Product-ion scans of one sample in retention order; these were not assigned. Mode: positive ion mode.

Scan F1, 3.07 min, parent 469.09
<pre>
126.0221, 32
126.0549, 7
136.0615, 11
138.0547, 12
144.0652, 4
154.0842, 5
162.0222, 5
164.9202, 16
168.0671, 13
169.9857, 98
170.9686, 6
174.0133, 13
176.0350, 24
179.0484, 28
185.9601, 7
186.0770, 4
189.9879, 5
190.0255, 29
190.0503, 100
191.0550, 4
197.9800, 7
198.0165, 16
204.0857, 4
206.0244, 29
212.0074, 29
218.0570, 40
219.0353, 40
234.0313, 15
235.0089, 14
240.0393, 4
252.0772, 12
308.0916, 7
316.9823, 25
321.0080, 5
410.0533, 6
469.0941, 16
</pre>

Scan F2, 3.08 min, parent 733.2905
<pre>
92.1059, 14
167.0923, 37
169.8207, 6
169.9860, 9
185.9598, 6
190.0249, 7
190.0508, 100
206.0243, 49
218.0564, 11
234.0315, 11
252.0784, 15
264.1450, 8
312.1916, 30
313.1926, 10
348.1541, 12
405.1761, 11
408.2343, 8
527.1564, 7
556.2441, 12
</pre>

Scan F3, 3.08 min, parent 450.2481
<pre>
70.0658, 3
81.0338, 2
85.0289, 2
86.0967, 3
96.9225, 2
112.0507, 13
126.0221, 3
129.0657, 4
129.1021, 2
136.0375, 3
145.0494, 3
152.0565, 9
169.9855, 100
170.9698, 11
174.0141, 13
176.0349, 22
180.8938, 2
184.0018, 2
185.9594, 11
190.0253, 4
190.0505, 38
197.9802, 7
198.0167, 4
204.0418, 2
206.0244, 9
218.0568, 26
219.0350, 13
240.0405, 13
268.1399, 3
274.0582, 4
303.1761, 23
305.1603, 3
321.0107, 19
339.0084, 3
415.2104, 3
450.2460, 27
</pre>

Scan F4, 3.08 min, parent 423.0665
<pre>
80.9484, 19
96.9221, 14
112.0508, 9
154.0839, 4
158.0188, 3
164.9197, 42
168.0676, 8
169.9854, 88
170.0808, 3
170.9703, 3
174.0135, 9
176.0353, 12
185.9600, 7
189.9872, 19
190.0249, 10
190.0505, 100
198.0167, 8
203.0518, 4
212.0071, 32
213.9546, 3
213.9904, 10
214.0074, 7
218.0393, 5
218.0571, 32
219.0353, 33
235.0090, 10
240.0392, 13
250.0085, 3
271.9640, 8
277.0759, 3
299.0280, 7
321.0565, 3
365.1043, 87
366.0335, 4
366.1088, 12
380.1263, 3
</pre>

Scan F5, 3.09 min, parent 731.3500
<pre>
112.0512, 4
126.0557, 3
136.0617, 3
144.0659, 3
146.1326, 2
162.0760, 3
167.0924, 24
169.9852, 5
176.0356, 5
185.9592, 5
190.0506, 56
204.0867, 3
206.0247, 36
212.0081, 3
215.1391, 10
218.0570, 15
219.0352, 5
234.0318, 11
252.0787, 4
281.8962, 3
312.1913, 100
313.1958, 18
316.9838, 3
360.1784, 4
420.1992, 10
714.3341, 19
</pre>

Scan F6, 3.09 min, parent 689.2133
<pre>
92.0997, 17
104.1061, 5
108.1417, 4
148.0594, 6
169.9854, 10
190.0505, 100
193.1704, 6
206.0247, 34
218.0567, 20
219.0347, 18
250.0085, 5
401.9100, 6
457.0152, 5
689.2124, 23
</pre>

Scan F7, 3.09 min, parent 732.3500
<pre>
136.0612, 4
138.0549, 4
167.0923, 33
169.9862, 6
185.9599, 5
190.0504, 63
206.0247, 39
208.0219, 4
215.1394, 12
218.0576, 21
219.0364, 7
234.0338, 11
252.0791, 10
264.1456, 4
312.1911, 100
313.1941, 24
314.1375, 3
348.1567, 18
360.1797, 5
405.1762, 8
420.2002, 16
527.2224, 5
538.2285, 14
539.2108, 8
556.2388, 22
596.8232, 4
621.2652, 3
639.2762, 57
714.3397, 23
715.3434, 5
</pre>

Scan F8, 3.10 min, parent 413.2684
<pre>
70.0662, 6
80.9485, 4
82.9456, 4
164.9207, 21
168.0448, 5
168.0683, 36
169.9856, 100
170.9702, 7
174.0146, 18
176.0352, 7
176.1281, 6
180.8948, 8
184.0736, 6
185.9602, 22
189.0149, 4
190.0255, 8
190.0504, 63
198.0167, 7
200.8772, 3
201.0305, 7
206.0242, 28
208.0229, 5
218.0571, 71
219.0357, 31
219.0555, 4
226.0228, 25
227.9818, 6
240.0402, 35
246.0885, 4
266.0939, 21
301.1414, 15
380.1436, 16
381.1470, 4
413.2666, 20
</pre>

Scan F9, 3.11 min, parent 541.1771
<pre>
53.9997, 2
70.0658, 3
93.0423, 2
108.8628, 2
136.0369, 3
136.0612, 4
150.0323, 2
168.0680, 3
169.9855, 21
176.0353, 4
180.8934, 3
185.9599, 5
190.0258, 5
190.0506, 66
197.9801, 4
198.0170, 5
206.0248, 16
212.0073, 4
218.0567, 25
219.0352, 22
240.0403, 4
252.0777, 4
253.0815, 3
274.0581, 4
318.7368, 2
332.9520, 3
347.0975, 3
365.1059, 9
366.0336, 4
379.1225, 3
509.1463, 43
510.1522, 10
523.1630, 4
526.8403, 2
541.1724, 100
</pre>

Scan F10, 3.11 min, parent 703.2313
<pre>
56.0430, 5
93.1094, 6
169.9859, 8
185.9605, 10
190.0507, 100
198.0179, 7
206.0248, 55
218.0580, 26
227.9416, 6
252.0786, 6
268.0554, 7
414.0101, 6
453.1215, 7
703.2311, 28
</pre>

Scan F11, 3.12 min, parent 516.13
<pre>
81.0342, 3
92.1058, 5
100.9688, 3
112.0509, 4
114.0553, 12
136.0618, 3
148.0034, 4
148.0599, 3
164.9202, 3
168.0685, 6
169.9860, 25
174.0139, 11
174.0757, 5
176.0350, 11
185.9584, 3
189.9878, 6
190.0250, 7
190.0507, 100
191.0534, 4
198.0172, 3
204.0407, 2
206.0248, 16
212.0063, 18
214.0061, 3
215.8389, 3
218.0383, 3
218.0580, 17
219.0353, 25
240.0385, 15
252.0776, 10
266.0912, 3
274.0592, 4
365.0346, 4
365.1044, 36
366.0317, 5
383.2060, 3
</pre>

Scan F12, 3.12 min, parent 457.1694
<pre>
70.0658, 4
92.1000, 4
96.9222, 3
112.0508, 2
164.9203, 6
168.0688, 2
169.9854, 24
174.0135, 6
176.0358, 3
177.0245, 2
180.8941, 8
184.0906, 8
185.9596, 13
189.9875, 4
190.0263, 13
190.0506, 100
191.0529, 3
198.0170, 4
204.0415, 3
206.0248, 8
212.0075, 17
218.0572, 6
219.0356, 3
230.0957, 2
310.1150, 10
326.1101, 7
</pre>

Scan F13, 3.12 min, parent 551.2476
<pre>
70.0659, 13
72.0814, 4
92.0997, 11
93.9665, 3
124.8628, 3
129.1511, 3
164.9207, 5
168.0443, 3
168.0695, 6
169.9859, 27
170.8129, 3
172.8775, 3
176.0349, 14
184.0033, 3
190.0255, 12
190.0504, 100
206.0244, 18
212.0066, 12
218.0566, 13
252.0530, 3
252.0776, 18
279.1344, 31
316.9832, 4
365.3469, 3
368.3993, 3
387.1585, 4
</pre>

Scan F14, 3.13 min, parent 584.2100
<pre>
56.9855, 3
111.1288, 4
112.0507, 6
126.0543, 4
136.0618, 4
147.0590, 5
164.9201, 6
169.9858, 26
185.9589, 6
190.0253, 15
190.0506, 100
191.0535, 5
198.0164, 4
206.0243, 28
211.2492, 4
218.0567, 23
219.0358, 5
234.0330, 6
252.0775, 7
311.9170, 5
316.9841, 5
325.0986, 38
527.1555, 20
576.1793, 5
</pre>

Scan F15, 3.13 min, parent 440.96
<pre>
70.0657, 3
98.9194, 6
132.1016, 2
136.0368, 3
143.0700, 2
162.0246, 4
164.9201, 21
168.0440, 3
168.0684, 6
169.9856, 71
170.9691, 3
172.9997, 2
174.0135, 20
176.0349, 12
180.8939, 2
185.9599, 12
187.9564, 2
190.0254, 40
190.0506, 100
191.0533, 7
192.0467, 2
196.0740, 11
197.9804, 3
198.0171, 8
206.0251, 6
212.0071, 3
218.0580, 2
219.0350, 6
235.0087, 3
252.0767, 17
264.1598, 6
266.0928, 4
311.9176, 6
313.0733, 4
316.9811, 7
325.0371, 11
</pre>

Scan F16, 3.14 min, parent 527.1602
<pre>
57.9877, 1
68.9491, 1
72.0453, 1
92.1064, 3
102.8792, 1
148.0034, 2
152.0562, 2
164.9205, 2
168.0439, 2
168.0682, 3
169.9855, 18
176.0352, 6
179.0994, 1
185.9601, 6
190.0254, 8
190.0507, 57
192.0471, 1
196.0756, 1
198.0174, 2
206.0245, 12
212.0072, 2
218.0567, 9
230.1939, 1
234.0330, 3
252.0772, 7
296.0357, 2
316.9829, 2
347.0964, 3
361.0001, 2
365.1038, 3
444.7004, 2
509.1492, 3
527.1572, 100
</pre>

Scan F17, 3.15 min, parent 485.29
<pre>
70.0659, 3
116.0710, 3
126.0226, 9
127.0391, 3
148.0606, 2
164.9206, 4
168.0692, 3
169.9858, 18
170.9697, 3
176.0358, 9
179.0485, 3
180.8951, 2
185.0983, 4
185.9602, 15
190.0259, 23
190.0506, 100
191.0540, 9
192.0462, 2
206.0256, 9
212.0087, 9
218.0573, 14
219.0361, 6
240.0398, 7
252.0782, 3
277.0440, 2
359.0045, 2
361.0038, 3
365.1035, 18
388.2304, 7
468.2583, 3
</pre>

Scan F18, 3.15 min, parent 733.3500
<pre>
167.0925, 83
168.0684, 4
168.0961, 4
169.9853, 7
190.0260, 5
190.0503, 66
206.0241, 34
215.1386, 4
218.0570, 13
252.0757, 7
264.1446, 15
265.1448, 4
312.1906, 22
313.1926, 14
348.1543, 32
349.1573, 4
360.1737, 5
374.1922, 5
405.1761, 24
420.1992, 29
421.1988, 6
499.2162, 14
519.8507, 4
527.2176, 7
538.2275, 25
539.2156, 20
556.2408, 52
557.2424, 16
561.7523, 4
594.2545, 6
602.2464, 13
624.5438, 4
639.2769, 100
640.2792, 36
714.3348, 34
715.3341, 21
</pre>

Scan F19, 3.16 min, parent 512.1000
<pre>
86.0972, 2
111.0436, 4
148.0036, 3
148.0607, 4
164.9209, 4
168.0440, 4
168.0685, 3
169.9856, 75
170.9696, 5
176.0350, 11
185.9602, 9
188.0911, 3
190.0257, 17
190.0506, 100
198.0154, 3
206.0246, 12
212.0081, 8
218.0575, 24
219.0354, 5
252.0802, 2
310.9546, 2
316.1368, 3
359.0064, 2
365.1064, 3
470.2757, 2
</pre>

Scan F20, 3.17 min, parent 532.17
<pre>
148.0034, 2
168.0679, 2
169.9860, 9
176.0349, 8
190.0259, 18
190.0506, 100
191.0531, 7
206.0255, 10
212.0070, 5
218.0564, 11
252.0766, 2
475.1027, 13
</pre>

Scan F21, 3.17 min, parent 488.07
<pre>
70.0661, 6
85.0290, 3
86.0970, 3
86.1060, 2
97.0287, 3
99.1283, 2
126.0225, 5
154.0536, 3
164.9203, 3
168.0437, 3
168.0681, 4
169.9861, 17
176.0355, 6
185.9602, 10
190.0262, 16
190.0504, 100
206.0254, 9
212.0083, 5
218.0570, 5
219.0351, 4
240.0384, 3
247.1116, 5
252.0773, 3
385.0490, 2
</pre>

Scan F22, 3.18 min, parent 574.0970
<pre>
57.8982, 2
92.0993, 6
97.0288, 26
112.0502, 3
126.0549, 2
136.0616, 100
137.0656, 3
152.0557, 2
167.8329, 2
169.9858, 10
176.0354, 4
190.0253, 5
190.0507, 47
206.0242, 8
218.0561, 4
232.0831, 5
252.0765, 7
348.0691, 12
365.1036, 4
428.0371, 23
429.0359, 3
453.1187, 4
</pre>

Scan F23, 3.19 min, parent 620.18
<pre>
56.0538, 3
63.9396, 3
73.0992, 3
81.0341, 3
93.0728, 3
112.0506, 4
136.0617, 7
139.9431, 3
168.0687, 3
169.9857, 4
176.0340, 4
190.0262, 27
190.0506, 100
206.0247, 12
218.0567, 3
239.2223, 3
252.0775, 4
</pre>

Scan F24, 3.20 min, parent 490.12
<pre>
60.0814, 4
71.0385, 2
81.0338, 3
86.0970, 3
92.0997, 7
95.0355, 3
128.9622, 3
148.0603, 14
152.0560, 5
168.0678, 4
169.9855, 26
176.0348, 6
190.0256, 32
190.0505, 100
191.0540, 3
206.0246, 7
212.0073, 12
218.0567, 35
252.0766, 4
287.0854, 3
301.3095, 3
337.0107, 4
348.6995, 3
365.1055, 86
366.1075, 13
</pre>

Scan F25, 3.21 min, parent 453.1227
<pre>
85.0286, 1
129.0161, 7
169.9857, 4
176.0350, 5
185.0416, 6
185.9583, 1
190.0246, 1
190.0506, 14
204.0413, 2
212.0065, 1
239.9070, 1
291.0680, 41
292.0709, 4
347.0944, 44
348.0983, 6
453.1207, 100
</pre>

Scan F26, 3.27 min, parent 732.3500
<pre>
167.0929, 18
190.0505, 4
264.1459, 2
312.1909, 37
313.1941, 8
348.1535, 21
360.1765, 4
387.3817, 2
405.1761, 23
499.2173, 14
520.2176, 3
525.1026, 3
527.2131, 11
538.2272, 12
539.2126, 10
556.2399, 40
584.2330, 9
594.2528, 4
602.2441, 3
617.6268, 3
622.2524, 3
639.2774, 100
714.3337, 11
715.2670, 4
</pre>

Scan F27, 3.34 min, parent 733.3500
<pre>
160.1803, 5
167.0925, 36
168.0951, 4
214.9507, 4
231.9566, 3
348.1540, 36
405.1768, 30
406.1784, 5
499.2183, 14
510.2189, 4
520.7280, 4
527.2103, 8
538.2279, 22
539.2166, 17
556.2386, 49
557.2415, 18
639.2772, 100
640.2806, 44
687.4862, 5
714.3322, 23
</pre>

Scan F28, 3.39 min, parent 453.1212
<pre>
129.0155, 6
157.8442, 4
179.0049, 24
185.0420, 4
190.0504, 5
291.0679, 46
300.8813, 4
347.0941, 43
453.1203, 100
</pre>

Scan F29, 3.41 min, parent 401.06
<pre>
62.9235, 2
80.8977, 3
86.9138, 2
87.0788, 3
98.9846, 18
155.0101, 100
168.8133, 3
170.9697, 5
173.0211, 20
211.0365, 18
229.0470, 27
234.9772, 3
247.0570, 13
291.0008, 12
302.9138, 3
309.0095, 3
</pre>

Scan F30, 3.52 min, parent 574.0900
<pre>
92.1078, 7
97.0291, 13
136.0616, 100
256.2852, 7
308.1808, 7
340.6873, 7
340.7390, 7
348.0695, 9
428.0381, 35
453.1216, 30
</pre>

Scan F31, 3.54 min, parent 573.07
<pre>
97.0291, 7
136.0615, 100
232.0833, 7
348.0682, 8
428.0355, 63
453.1220, 57
454.1250, 9
</pre>

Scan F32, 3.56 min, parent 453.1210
<pre>
57.0270, 3
218.0563, 15
291.0688, 51
347.0944, 48
348.0970, 5
378.2254, 4
430.1317, 3
453.1209, 100
</pre>

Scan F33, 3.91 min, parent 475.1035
<pre>
92.0995, 19
97.8894, 7
104.8711, 6
104.9914, 6
136.0615, 15
186.1049, 6
230.0946, 11
445.0894, 8
459.0393, 10
475.1031, 100
</pre>

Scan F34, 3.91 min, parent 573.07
<pre>
136.0618, 32
216.9290, 3
428.0372, 24
453.1219, 100
454.1242, 16
475.0992, 5
569.4487, 4
</pre>

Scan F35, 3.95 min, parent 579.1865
<pre>
60.0816, 5
97.0288, 4
126.0550, 4
136.0617, 9
137.0458, 21
152.0564, 7
163.0389, 4
174.0761, 6
184.0901, 5
185.0978, 18
186.1047, 8
190.1071, 2
196.0748, 100
197.0780, 2
220.0611, 11
263.1315, 2
265.1473, 5
287.0480, 25
288.0498, 2
305.0573, 5
309.1379, 7
316.0738, 5
344.0694, 17
405.1525, 7
442.1342, 2
448.1284, 4
476.1229, 44
477.1264, 10
492.1169, 17
493.1202, 7
520.1129, 9
535.1950, 26
536.1996, 7
</pre>

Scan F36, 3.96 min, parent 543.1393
<pre>
136.0617, 22
174.0760, 6
196.0748, 100
197.0777, 5
218.0558, 2
348.0696, 10
</pre>

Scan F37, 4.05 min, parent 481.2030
<pre>
60.0450, 5
80.0405, 4
86.9164, 4
114.0550, 11
136.0374, 6
139.0581, 6
168.0665, 5
175.1076, 6
246.0966, 5
248.1129, 6
313.0997, 5
316.2174, 5
363.7233, 5
450.8857, 5
481.2019, 100
</pre>

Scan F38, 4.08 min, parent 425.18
<pre>
84.0454, 2
114.0551, 3
130.0498, 4
132.1023, 3
186.0076, 10
204.0175, 24
222.0283, 8
269.0435, 13
287.0559, 8
297.0388, 22
315.0494, 100
338.0661, 4
</pre>

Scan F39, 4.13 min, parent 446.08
<pre>
60.9047, 5
130.0501, 28
136.0372, 7
144.1807, 6
240.0211, 8
253.0671, 26
254.0670, 10
271.0772, 11
299.0719, 100
300.0751, 32
317.0840, 39
322.0893, 9
335.0475, 23
349.1459, 8
428.1162, 9
</pre>

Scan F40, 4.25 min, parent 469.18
<pre>
81.9798, 3
97.0291, 4
113.8390, 3
126.0543, 4
130.0391, 3
136.0616, 100
179.0483, 13
179.2101, 4
201.0872, 8
202.0820, 50
203.0842, 4
268.1034, 88
268.1297, 5
269.1074, 15
312.8252, 3
</pre>

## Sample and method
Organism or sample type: Theonella swinhoei
MS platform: Q Exactive
Preparation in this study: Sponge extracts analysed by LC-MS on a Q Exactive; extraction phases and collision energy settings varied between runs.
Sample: material: sponge tissue
Study: Theonella swinhoei (white chemotype)
